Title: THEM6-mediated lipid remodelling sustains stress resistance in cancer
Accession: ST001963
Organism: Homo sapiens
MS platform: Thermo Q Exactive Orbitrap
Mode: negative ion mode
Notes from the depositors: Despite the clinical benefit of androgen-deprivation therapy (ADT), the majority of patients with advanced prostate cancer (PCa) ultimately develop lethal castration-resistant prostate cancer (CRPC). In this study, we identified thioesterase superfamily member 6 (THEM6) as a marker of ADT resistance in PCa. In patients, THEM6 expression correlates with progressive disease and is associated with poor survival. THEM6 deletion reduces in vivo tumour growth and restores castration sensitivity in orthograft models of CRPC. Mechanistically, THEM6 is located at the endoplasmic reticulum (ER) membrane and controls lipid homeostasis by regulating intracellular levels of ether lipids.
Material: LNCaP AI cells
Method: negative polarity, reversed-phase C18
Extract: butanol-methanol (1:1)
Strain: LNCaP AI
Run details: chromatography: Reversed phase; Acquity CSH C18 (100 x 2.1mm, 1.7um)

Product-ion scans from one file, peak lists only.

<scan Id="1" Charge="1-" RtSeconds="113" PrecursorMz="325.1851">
<mz>64.0349 74.0620 183.0117 210.1860 305.0014 319.0111 325.1846</mz>
<intensity>1 1 1 1 1 1 100</intensity>
</scan>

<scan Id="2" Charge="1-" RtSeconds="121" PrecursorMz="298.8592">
<mz>52.0800 70.9462 200.8764</mz>
<intensity>84 94 100</intensity>
</scan>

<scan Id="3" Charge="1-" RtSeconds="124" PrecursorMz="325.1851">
<mz>58.9491 72.0180 111.8668 120.8763 146.9318 287.0402 325.1846</mz>
<intensity>1 1 1 1 1 1 100</intensity>
</scan>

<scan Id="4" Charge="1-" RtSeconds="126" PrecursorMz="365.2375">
<mz>96.9599 169.1336 181.2085 345.8006 365.2372</mz>
<intensity>5 2 2 2 100</intensity>
</scan>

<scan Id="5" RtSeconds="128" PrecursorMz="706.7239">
<mz>474.7421 489.4025 492.7594 554.7128 569.9946</mz>
<intensity>100 50 70 56 55</intensity>
</scan>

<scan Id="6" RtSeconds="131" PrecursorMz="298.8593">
<mz>62.6765 63.8036 86.7227 91.3240 122.3738 139.2839 207.6050 279.6042</mz>
<intensity>46 45 47 100 49 54 57 55</intensity>
</scan>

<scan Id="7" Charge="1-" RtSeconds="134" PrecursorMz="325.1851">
<mz>51.9766 68.9378 70.9901 152.1837 183.0113 269.0655 277.3148 325.1846</mz>
<intensity>1 1 1 1 2 1 1 100</intensity>
</scan>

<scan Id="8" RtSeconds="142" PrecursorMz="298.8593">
<mz>51.0550 66.5779 66.7785 73.6424 85.3900 91.3174 107.2893 108.2124 201.6202</mz>
<intensity>39 40 37 37 35 100 42 39 42</intensity>
</scan>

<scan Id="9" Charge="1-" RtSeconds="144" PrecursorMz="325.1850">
<mz>91.3239 183.0128 325.1848</mz>
<intensity>2 1 100</intensity>
</scan>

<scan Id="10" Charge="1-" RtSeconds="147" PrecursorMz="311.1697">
<mz>105.9275 135.0995 151.1968 168.9900 180.8525 183.0128 254.0154 311.1691</mz>
<intensity>1 1 1 1 1 2 1 100</intensity>
</scan>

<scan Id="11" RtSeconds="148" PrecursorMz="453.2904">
<mz>96.9598 100.8611 177.2256 179.9173 225.0770 241.1311 283.0119 298.8214 325.1875 453.2899</mz>
<intensity>3 2 2 2 2 2 2 2 2 100</intensity>
</scan>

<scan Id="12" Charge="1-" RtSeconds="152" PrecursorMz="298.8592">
<mz>85.9903 187.0210 296.0524</mz>
<intensity>82 100 83</intensity>
</scan>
